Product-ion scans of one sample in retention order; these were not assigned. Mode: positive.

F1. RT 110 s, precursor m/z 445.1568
233.079 / 4%, 244.097 / 7%, 261.082 / 4%, 315.085 / 6%, 355.113 / 4%, 360.164 / 8%, 361.170 / 6%, 362.182 / 6%, 393.182 / 4%, 443.235 / 4%, 445.156 / 100%

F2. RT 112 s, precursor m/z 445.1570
233.082 / 5%, 244.099 / 4%, 309.060 / 6%, 315.087 / 7%, 360.164 / 5%, 364.205 / 6%, 366.343 / 3%, 372.115 / 5%, 411.195 / 4%, 442.243 / 7%, 443.240 / 6%, 445.157 / 100%

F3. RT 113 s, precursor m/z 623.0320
287.935 / 4%, 289.931 / 6%, 290.915 / 4%, 291.927 / 5%, 329.948 / 4%, 331.943 / 11%, 351.951 / 7%, 353.945 / 4%, 373.956 / 4%, 393.964 / 21%, 395.960 / 4%, 413.971 / 14%, 415.966 / 12%, 455.982 / 18%, 457.980 / 7%, 475.989 / 19%, 477.985 / 35%, 478.985 / 4%, 540.004 / 87%, 541.007 / 9%, 558.015 / 29%, 623.031 / 100%

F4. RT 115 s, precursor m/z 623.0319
289.930 / 6%, 331.945 / 9%, 351.951 / 6%, 353.947 / 4%, 393.964 / 19%, 395.958 / 3%, 413.970 / 11%, 415.967 / 11%, 455.983 / 17%, 457.980 / 5%, 475.989 / 18%, 477.986 / 31%, 540.004 / 80%, 541.007 / 10%, 558.016 / 27%, 623.031 / 100%

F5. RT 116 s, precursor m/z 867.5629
194.133 / 5%, 211.119 / 3%, 220.113 / 5%, 222.131 / 77%, 223.135 / 16%, 324.217 / 9%, 325.225 / 5%, 335.222 / 100%, 336.225 / 29%, 438.303 / 3%, 622.038 / 5%, 646.424 / 4%

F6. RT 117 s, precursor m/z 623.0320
269.924 / 4%, 289.931 / 7%, 290.916 / 5%, 291.926 / 4%, 331.943 / 12%, 351.951 / 8%, 353.947 / 5%, 393.963 / 21%, 413.970 / 13%, 415.966 / 12%, 455.983 / 18%, 457.978 / 5%, 475.990 / 19%, 477.986 / 35%, 540.004 / 88%, 541.007 / 9%, 558.015 / 30%, 623.032 / 100%

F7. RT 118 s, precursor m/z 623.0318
269.924 / 4%, 289.931 / 7%, 290.916 / 4%, 331.944 / 12%, 333.940 / 4%, 351.952 / 8%, 353.945 / 5%, 373.958 / 4%, 393.964 / 23%, 395.960 / 4%, 413.972 / 12%, 415.966 / 13%, 455.983 / 20%, 457.978 / 5%, 475.989 / 20%, 477.985 / 33%, 478.984 / 4%, 540.004 / 89%, 541.007 / 11%, 558.015 / 28%, 559.018 / 4%, 623.032 / 100%

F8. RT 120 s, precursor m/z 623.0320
125.965 / 4%, 269.924 / 4%, 287.935 / 4%, 289.931 / 8%, 290.916 / 5%, 331.944 / 12%, 333.940 / 4%, 351.952 / 9%, 353.947 / 5%, 393.963 / 23%, 395.959 / 5%, 413.970 / 13%, 415.967 / 14%, 455.983 / 19%, 457.978 / 7%, 475.989 / 21%, 477.985 / 38%, 478.982 / 4%, 540.004 / 95%, 541.006 / 10%, 558.014 / 31%, 623.031 / 100%

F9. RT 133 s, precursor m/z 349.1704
93.044 / 3%, 103.025 / 4%, 105.041 / 100%, 106.044 / 5%, 107.020 / 4%, 117.043 / 5%, 123.015 / 3%, 129.044 / 3%, 133.076 / 5%, 143.061 / 4%, 155.062 / 4%, 161.073 / 6%, 164.899 / 3%, 167.062 / 5%, 185.078 / 11%, 193.013 / 16%, 193.083 / 4%, 349.169 / 5%

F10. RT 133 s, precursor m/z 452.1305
107.021 / 15%, 133.040 / 5%, 135.055 / 100%, 136.059 / 9%, 167.972 / 59%, 169.967 / 6%, 179.973 / 5%, 191.977 / 4%, 205.991 / 6%, 206.993 / 4%, 224.004 / 19%, 226.003 / 4%, 267.125 / 11%, 268.139 / 4%, 318.054 / 7%, 331.207 / 4%, 355.144 / 4%, 434.120 / 6%, 435.130 / 3%, 452.129 / 24%

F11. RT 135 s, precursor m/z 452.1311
107.022 / 17%, 108.026 / 4%, 135.056 / 100%, 136.059 / 16%, 147.056 / 4%, 167.972 / 51%, 168.975 / 3%, 169.971 / 3%, 179.972 / 6%, 191.974 / 4%, 205.995 / 6%, 206.997 / 4%, 224.001 / 15%, 226.003 / 4%, 241.106 / 5%, 267.126 / 11%, 318.051 / 6%, 434.120 / 8%, 449.287 / 5%, 452.131 / 32%

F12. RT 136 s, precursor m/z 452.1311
95.020 / 7%, 107.019 / 9%, 117.043 / 9%, 135.055 / 100%, 136.059 / 17%, 155.061 / 5%, 167.972 / 65%, 168.972 / 8%, 169.970 / 8%, 173.010 / 6%, 191.975 / 11%, 205.990 / 8%, 224.002 / 28%, 241.106 / 6%, 267.123 / 16%, 373.072 / 5%, 434.114 / 10%, 435.125 / 7%

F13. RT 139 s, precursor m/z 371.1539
95.054 / 8%, 105.041 / 10%, 106.043 / 8%, 117.044 / 8%, 161.000 / 13%, 247.919 / 12%, 266.078 / 16%, 267.084 / 17%, 313.936 / 8%, 341.198 / 8%, 343.217 / 16%, 369.134 / 10%, 371.156 / 100%

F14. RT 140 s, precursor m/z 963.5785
194.135 / 4%, 208.116 / 5%, 209.118 / 2%, 222.132 / 54%, 223.134 / 6%, 224.140 / 2%, 321.205 / 17%, 322.208 / 3%, 324.215 / 5%, 335.223 / 100%, 336.226 / 22%, 437.304 / 4%, 531.351 / 3%, 545.368 / 4%

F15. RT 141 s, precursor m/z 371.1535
160.998 / 13%, 175.093 / 9%, 235.053 / 12%, 251.053 / 12%, 265.075 / 9%, 267.084 / 13%, 341.200 / 18%, 343.212 / 20%, 371.152 / 100%

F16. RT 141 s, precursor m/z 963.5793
194.136 / 3%, 208.116 / 19%, 209.121 / 2%, 222.132 / 61%, 223.134 / 10%, 321.207 / 33%, 322.210 / 8%, 324.217 / 4%, 335.223 / 100%, 336.226 / 22%, 337.232 / 3%, 437.310 / 4%, 531.354 / 2%, 545.368 / 4%

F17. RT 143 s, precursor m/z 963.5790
180.117 / 4%, 194.136 / 2%, 208.116 / 61%, 209.119 / 7%, 222.132 / 59%, 223.135 / 7%, 321.207 / 98%, 322.210 / 22%, 323.210 / 3%, 324.219 / 9%, 325.217 / 3%, 335.223 / 100%, 336.227 / 21%, 437.307 / 6%, 531.351 / 7%, 532.352 / 2%, 545.365 / 3%, 644.437 / 3%, 645.446 / 2%

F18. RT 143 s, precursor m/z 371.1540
81.038 / 10%, 151.088 / 10%, 161.000 / 15%, 251.110 / 12%, 266.083 / 10%, 267.084 / 15%, 270.964 / 10%, 297.978 / 18%, 311.174 / 9%, 343.211 / 25%, 371.153 / 100%

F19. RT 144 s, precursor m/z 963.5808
180.118 / 5%, 208.115 / 60%, 209.119 / 8%, 222.133 / 18%, 223.135 / 2%, 321.207 / 100%, 322.210 / 21%, 324.218 / 6%, 335.222 / 28%, 336.225 / 6%, 437.306 / 4%, 531.351 / 6%, 532.356 / 2%, 644.439 / 4%

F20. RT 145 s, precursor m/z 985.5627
501.259 / 3%, 501.759 / 1%, 502.254 / 1%, 985.562 / 100%

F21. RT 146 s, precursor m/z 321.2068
95.055 / 16%, 105.042 / 5%, 107.021 / 6%, 117.041 / 10%, 119.060 / 5%, 121.075 / 5%, 133.076 / 9%, 135.099 / 5%, 139.088 / 4%, 147.091 / 4%, 149.074 / 6%, 180.119 / 53%, 181.119 / 8%, 185.108 / 5%, 208.115 / 100%, 209.119 / 14%, 319.160 / 5%, 319.210 / 4%, 321.208 / 5%

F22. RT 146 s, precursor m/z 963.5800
180.118 / 5%, 208.115 / 59%, 209.119 / 7%, 222.132 / 6%, 321.207 / 100%, 322.210 / 20%, 323.213 / 2%, 324.218 / 6%, 335.223 / 12%, 336.226 / 2%, 437.306 / 4%, 531.352 / 7%, 532.356 / 2%, 644.439 / 3%

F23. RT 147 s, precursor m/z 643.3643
114.064 / 52%, 142.062 / 100%, 143.066 / 12%, 154.137 / 10%, 164.086 / 6%, 180.118 / 5%, 192.083 / 9%, 195.130 / 6%, 196.114 / 14%, 208.115 / 40%, 209.118 / 7%, 211.126 / 30%, 220.080 / 19%, 255.156 / 26%, 321.207 / 29%, 322.209 / 7%, 324.218 / 67%, 325.221 / 12%, 402.230 / 9%, 403.235 / 5%, 515.321 / 19%, 516.322 / 7%

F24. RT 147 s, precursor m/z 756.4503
86.066 / 5%, 98.031 / 5%, 114.062 / 3%, 126.029 / 19%, 127.033 / 2%, 142.062 / 4%, 167.134 / 2%, 195.129 / 5%, 196.115 / 9%, 211.127 / 42%, 212.131 / 6%, 239.122 / 3%, 274.131 / 9%, 280.224 / 2%, 324.218 / 100%, 325.222 / 19%, 437.307 / 56%, 438.309 / 21%, 439.310 / 4%, 501.260 / 4%, 628.408 / 13%, 629.414 / 6%

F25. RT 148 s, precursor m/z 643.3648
114.064 / 43%, 142.062 / 100%, 143.066 / 8%, 154.135 / 6%, 164.087 / 5%, 183.128 / 5%, 192.083 / 9%, 195.131 / 5%, 196.114 / 13%, 208.116 / 42%, 209.119 / 7%, 211.127 / 26%, 220.080 / 11%, 255.156 / 20%, 274.129 / 5%, 305.174 / 4%, 321.207 / 37%, 322.209 / 9%, 324.218 / 56%, 325.222 / 8%, 402.233 / 13%, 515.320 / 21%

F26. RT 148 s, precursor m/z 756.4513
86.063 / 3%, 98.032 / 3%, 126.028 / 18%, 142.062 / 3%, 193.113 / 3%, 195.131 / 4%, 196.114 / 13%, 211.126 / 28%, 212.130 / 6%, 239.126 / 2%, 274.128 / 8%, 305.172 / 2%, 324.218 / 100%, 325.221 / 21%, 326.221 / 3%, 437.306 / 59%, 438.310 / 18%, 439.316 / 3%, 501.762 / 3%, 515.318 / 3%, 628.405 / 11%, 629.407 / 5%

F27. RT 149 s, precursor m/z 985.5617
501.263 / 2%, 501.760 / 1%, 502.263 / 1%, 985.563 / 100%

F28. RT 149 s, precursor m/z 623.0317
269.924 / 4%, 289.931 / 6%, 290.916 / 4%, 291.926 / 4%, 329.948 / 4%, 331.944 / 10%, 351.950 / 8%, 353.948 / 5%, 373.958 / 4%, 393.964 / 20%, 395.959 / 4%, 413.970 / 13%, 415.966 / 13%, 455.982 / 19%, 457.979 / 5%, 475.990 / 22%, 477.985 / 35%, 540.004 / 92%, 541.006 / 9%, 558.015 / 31%, 623.031 / 100%

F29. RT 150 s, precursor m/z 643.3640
114.064 / 50%, 142.062 / 100%, 143.065 / 9%, 164.085 / 5%, 180.118 / 6%, 192.081 / 8%, 196.115 / 15%, 197.120 / 5%, 208.114 / 38%, 211.126 / 14%, 220.079 / 20%, 255.156 / 15%, 256.160 / 5%, 274.132 / 5%, 305.174 / 5%, 321.208 / 28%, 322.211 / 8%, 324.218 / 65%, 325.219 / 10%, 402.232 / 12%, 515.318 / 22%, 516.324 / 10%

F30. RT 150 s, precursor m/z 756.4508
86.063 / 2%, 98.031 / 9%, 126.029 / 18%, 142.062 / 6%, 193.118 / 3%, 195.130 / 4%, 196.115 / 12%, 211.127 / 45%, 212.130 / 6%, 239.121 / 6%, 242.173 / 3%, 274.131 / 6%, 280.220 / 3%, 324.218 / 100%, 325.220 / 28%, 326.224 / 4%, 437.308 / 80%, 438.312 / 18%, 501.254 / 3%, 501.765 / 4%, 628.405 / 16%, 629.407 / 6%

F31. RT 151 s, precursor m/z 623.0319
269.924 / 4%, 287.936 / 4%, 289.931 / 6%, 290.916 / 4%, 331.944 / 11%, 333.939 / 4%, 351.951 / 7%, 353.946 / 5%, 373.957 / 4%, 393.963 / 22%, 395.958 / 4%, 413.971 / 14%, 415.967 / 13%, 455.982 / 18%, 457.979 / 6%, 475.990 / 21%, 477.985 / 34%, 478.987 / 4%, 540.004 / 87%, 541.006 / 9%, 558.016 / 29%, 623.031 / 100%

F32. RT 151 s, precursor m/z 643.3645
114.064 / 53%, 142.062 / 100%, 143.067 / 5%, 154.137 / 9%, 164.085 / 6%, 192.083 / 11%, 195.129 / 8%, 196.115 / 19%, 208.116 / 37%, 209.119 / 8%, 211.127 / 21%, 220.079 / 10%, 255.156 / 18%, 274.129 / 7%, 305.174 / 5%, 321.207 / 37%, 322.212 / 5%, 324.218 / 58%, 325.221 / 10%, 402.235 / 6%, 515.322 / 15%, 516.331 / 5%

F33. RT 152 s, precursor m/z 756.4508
86.065 / 8%, 98.030 / 8%, 114.063 / 5%, 126.028 / 13%, 142.062 / 5%, 196.115 / 11%, 211.126 / 34%, 212.131 / 4%, 239.124 / 3%, 274.131 / 6%, 324.217 / 100%, 325.222 / 15%, 326.227 / 3%, 418.261 / 3%, 437.306 / 50%, 438.309 / 14%, 501.272 / 3%, 501.761 / 4%, 540.004 / 3%, 628.411 / 11%, 629.408 / 3%, 754.378 / 3%

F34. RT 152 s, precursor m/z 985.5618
222.131 / 2%, 335.220 / 1%, 336.222 / 1%, 501.255 / 1%, 529.214 / 1%, 531.353 / 1%, 985.561 / 100%

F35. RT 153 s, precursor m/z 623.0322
269.923 / 4%, 289.931 / 7%, 290.915 / 4%, 291.926 / 4%, 329.949 / 4%, 331.944 / 12%, 333.940 / 4%, 351.952 / 9%, 353.946 / 5%, 373.957 / 4%, 393.963 / 21%, 395.960 / 5%, 413.971 / 13%, 415.966 / 14%, 455.983 / 19%, 457.979 / 6%, 475.990 / 22%, 477.986 / 35%, 540.004 / 91%, 541.006 / 9%, 558.015 / 29%, 623.032 / 100%

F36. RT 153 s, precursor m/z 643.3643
114.064 / 46%, 142.062 / 100%, 143.064 / 9%, 192.084 / 10%, 195.133 / 8%, 196.114 / 14%, 208.118 / 23%, 211.127 / 25%, 220.081 / 13%, 222.135 / 12%, 255.157 / 19%, 256.157 / 8%, 321.206 / 32%, 322.205 / 13%, 324.218 / 58%, 325.219 / 13%, 402.232 / 18%, 403.240 / 10%, 515.318 / 19%, 516.319 / 10%, 602.028 / 7%, 641.306 / 8%

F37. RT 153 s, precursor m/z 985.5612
222.130 / 7%, 335.221 / 4%, 501.250 / 2%, 662.455 / 2%, 985.561 / 100%

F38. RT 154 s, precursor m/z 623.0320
269.923 / 4%, 289.931 / 5%, 290.916 / 4%, 331.944 / 11%, 351.952 / 8%, 353.946 / 5%, 393.963 / 20%, 413.971 / 12%, 415.966 / 12%, 455.983 / 17%, 457.979 / 5%, 475.990 / 20%, 477.986 / 33%, 540.004 / 85%, 541.007 / 9%, 558.015 / 28%, 623.032 / 100%

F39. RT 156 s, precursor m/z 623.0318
269.923 / 4%, 287.935 / 4%, 289.932 / 7%, 331.944 / 10%, 333.940 / 4%, 351.950 / 8%, 353.947 / 4%, 373.958 / 4%, 393.963 / 20%, 395.960 / 4%, 413.971 / 15%, 415.966 / 12%, 455.983 / 17%, 457.979 / 7%, 475.989 / 21%, 477.986 / 35%, 478.983 / 4%, 540.004 / 92%, 541.008 / 10%, 558.016 / 29%, 559.017 / 4%, 623.032 / 100%

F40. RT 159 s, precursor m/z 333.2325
91.023 / 12%, 105.041 / 17%, 109.075 / 12%, 117.043 / 8%, 119.058 / 8%, 121.075 / 11%, 129.044 / 14%, 134.036 / 9%, 147.095 / 12%, 157.078 / 100%, 158.082 / 21%, 159.095 / 10%, 171.097 / 14%, 179.122 / 23%, 185.114 / 10%, 193.105 / 10%, 199.134 / 14%, 215.066 / 8%, 233.081 / 10%, 250.109 / 19%, 255.196 / 98%, 256.202 / 15%

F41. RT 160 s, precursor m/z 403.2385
115.935 / 8%, 133.945 / 8%, 164.963 / 6%, 271.099 / 6%, 373.230 / 12%, 400.277 / 16%, 401.222 / 5%, 401.280 / 11%, 403.238 / 100%

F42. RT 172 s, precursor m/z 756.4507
86.066 / 3%, 98.030 / 4%, 126.029 / 15%, 142.063 / 6%, 195.131 / 5%, 196.114 / 10%, 211.126 / 41%, 212.129 / 6%, 239.123 / 3%, 274.131 / 6%, 305.174 / 2%, 324.218 / 100%, 325.221 / 20%, 326.225 / 2%, 437.306 / 68%, 438.310 / 20%, 439.314 / 3%, 628.409 / 13%, 629.410 / 6%

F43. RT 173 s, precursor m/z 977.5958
194.135 / 3%, 222.132 / 55%, 223.136 / 8%, 324.218 / 6%, 335.223 / 100%, 336.226 / 22%, 337.230 / 3%, 437.307 / 5%, 545.368 / 5%

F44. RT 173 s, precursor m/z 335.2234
58.031 / 3%, 67.020 / 7%, 81.037 / 5%, 93.039 / 3%, 95.055 / 29%, 96.059 / 2%, 109.073 / 23%, 117.043 / 3%, 194.135 / 22%, 222.132 / 100%, 223.136 / 10%, 227.046 / 4%, 256.248 / 3%, 335.225 / 2%

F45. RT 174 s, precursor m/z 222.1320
65.006 / 9%, 67.020 / 48%, 69.036 / 6%, 79.021 / 10%, 80.028 / 6%, 81.038 / 41%, 91.025 / 12%, 93.041 / 20%, 94.045 / 12%, 95.021 / 5%, 95.056 / 100%, 105.041 / 8%, 107.058 / 9%, 109.072 / 38%, 110.982 / 6%, 141.054 / 8%, 149.000 / 6%, 149.025 / 10%, 160.970 / 8%, 165.971 / 7%, 178.981 / 7%, 217.036 / 10%

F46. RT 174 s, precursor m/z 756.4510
86.065 / 4%, 98.030 / 5%, 126.029 / 16%, 142.062 / 7%, 193.115 / 3%, 195.130 / 4%, 196.114 / 9%, 211.126 / 38%, 212.129 / 5%, 239.123 / 2%, 274.130 / 7%, 280.226 / 2%, 324.218 / 100%, 325.221 / 19%, 326.223 / 3%, 437.307 / 64%, 438.310 / 19%, 439.312 / 2%, 628.407 / 14%, 629.409 / 6%

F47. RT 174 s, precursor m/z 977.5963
194.135 / 2%, 222.132 / 53%, 223.135 / 7%, 324.218 / 5%, 335.223 / 100%, 336.226 / 22%, 337.229 / 3%, 437.307 / 4%, 545.367 / 6%, 658.454 / 2%

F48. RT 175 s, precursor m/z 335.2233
67.021 / 4%, 81.038 / 3%, 95.055 / 20%, 109.073 / 17%, 194.135 / 21%, 195.138 / 2%, 222.132 / 100%, 223.135 / 10%

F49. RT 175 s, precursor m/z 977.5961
194.135 / 3%, 222.132 / 57%, 223.136 / 8%, 324.218 / 5%, 335.223 / 100%, 336.226 / 21%, 337.229 / 2%, 437.307 / 4%, 545.368 / 6%, 658.454 / 2%

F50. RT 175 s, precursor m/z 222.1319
58.031 / 7%, 65.007 / 6%, 67.020 / 57%, 68.023 / 4%, 79.021 / 18%, 81.038 / 39%, 91.025 / 7%, 93.041 / 16%, 94.045 / 3%, 95.055 / 100%, 96.058 / 5%, 107.058 / 12%, 109.073 / 35%, 110.076 / 5%, 131.014 / 3%, 137.074 / 5%, 140.044 / 5%, 141.053 / 5%

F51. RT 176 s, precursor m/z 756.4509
86.065 / 4%, 98.031 / 5%, 126.029 / 18%, 142.062 / 7%, 193.115 / 2%, 195.130 / 4%, 196.114 / 12%, 211.127 / 39%, 212.130 / 5%, 239.124 / 2%, 274.131 / 7%, 324.218 / 100%, 325.221 / 20%, 326.224 / 3%, 437.307 / 62%, 438.310 / 18%, 439.313 / 3%, 628.407 / 13%, 629.411 / 5%

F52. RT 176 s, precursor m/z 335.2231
67.020 / 5%, 81.037 / 3%, 95.055 / 23%, 109.073 / 19%, 194.135 / 26%, 222.132 / 100%, 223.135 / 10%

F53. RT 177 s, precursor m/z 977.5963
194.135 / 3%, 222.132 / 59%, 223.135 / 8%, 324.218 / 5%, 335.223 / 100%, 336.227 / 21%, 337.230 / 2%, 437.307 / 4%, 545.368 / 5%

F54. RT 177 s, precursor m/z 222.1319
58.033 / 6%, 67.020 / 39%, 79.021 / 18%, 81.001 / 9%, 81.038 / 38%, 82.043 / 3%, 91.023 / 7%, 93.040 / 14%, 94.046 / 12%, 95.055 / 100%, 96.058 / 5%, 107.058 / 6%, 109.073 / 29%, 141.054 / 7%, 222.135 / 4%

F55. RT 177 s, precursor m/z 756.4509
86.065 / 4%, 98.030 / 5%, 126.029 / 18%, 142.062 / 7%, 195.130 / 4%, 196.115 / 12%, 211.126 / 42%, 212.130 / 5%, 274.131 / 6%, 324.218 / 100%, 325.221 / 20%, 326.223 / 2%, 437.307 / 63%, 438.310 / 18%, 439.313 / 3%, 628.407 / 14%, 629.411 / 6%

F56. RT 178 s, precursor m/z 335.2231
67.020 / 5%, 81.038 / 4%, 93.040 / 3%, 95.055 / 21%, 96.061 / 2%, 109.073 / 24%, 110.076 / 2%, 194.135 / 27%, 195.137 / 3%, 222.132 / 100%, 223.135 / 13%, 335.223 / 3%

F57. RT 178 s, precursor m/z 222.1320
67.020 / 53%, 69.035 / 4%, 79.022 / 14%, 81.037 / 58%, 82.041 / 11%, 91.024 / 9%, 93.040 / 16%, 94.048 / 7%, 95.056 / 100%, 96.059 / 4%, 105.045 / 6%, 107.057 / 10%, 109.073 / 33%, 115.025 / 4%, 141.053 / 5%

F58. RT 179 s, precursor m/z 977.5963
194.135 / 3%, 222.132 / 55%, 223.135 / 8%, 324.218 / 5%, 335.223 / 100%, 336.226 / 21%, 337.229 / 2%, 437.306 / 4%, 545.368 / 6%, 546.371 / 2%, 658.455 / 2%

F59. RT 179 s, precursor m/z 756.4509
86.065 / 4%, 98.030 / 5%, 126.029 / 19%, 142.062 / 7%, 193.115 / 3%, 195.130 / 5%, 196.114 / 11%, 211.127 / 41%, 212.130 / 6%, 239.123 / 2%, 274.131 / 7%, 324.218 / 100%, 325.221 / 21%, 326.223 / 2%, 437.307 / 65%, 438.310 / 17%, 439.314 / 3%, 628.407 / 14%, 629.409 / 6%

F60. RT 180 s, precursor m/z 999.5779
508.269 / 4%, 508.771 / 3%, 509.271 / 1%, 516.256 / 1%, 999.578 / 100%

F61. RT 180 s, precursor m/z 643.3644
114.064 / 47%, 115.067 / 4%, 142.062 / 100%, 143.065 / 7%, 154.137 / 8%, 192.083 / 12%, 195.130 / 7%, 196.114 / 12%, 211.127 / 21%, 212.129 / 3%, 220.080 / 17%, 255.156 / 21%, 256.158 / 3%, 274.130 / 6%, 289.142 / 3%, 305.174 / 4%, 324.218 / 56%, 325.221 / 10%, 402.232 / 11%, 403.236 / 3%, 515.320 / 17%, 516.324 / 6%

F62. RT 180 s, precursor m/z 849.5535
194.135 / 3%, 222.132 / 71%, 223.135 / 10%, 274.131 / 5%, 335.223 / 100%, 336.226 / 22%, 337.229 / 2%, 545.368 / 3%, 628.406 / 2%, 849.553 / 2%

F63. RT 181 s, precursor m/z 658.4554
194.135 / 5%, 222.132 / 100%, 223.137 / 12%, 324.217 / 3%, 335.223 / 71%, 336.226 / 19%, 437.309 / 2%

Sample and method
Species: Moorena bouillonii
Mass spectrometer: impact HD
Study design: Crude extracts of field-collected -cultured Moorena bouillonii and related Lyngbya cyanobacteria from many tropical sites were profiled by LC-MS/MS for molecular networking. Samples include QC and analysis blanks; sites include shrimp-associated and non-associated collections.
Setting: Guam
Shrimp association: nonshrimp
Extract: dichloromethane-methanol (2:1)
Material: cyanobacterial biomass
Latitude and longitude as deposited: 13.44 N, 144.64 E
Dataset: Moorena bouillonii extracts
MassIVE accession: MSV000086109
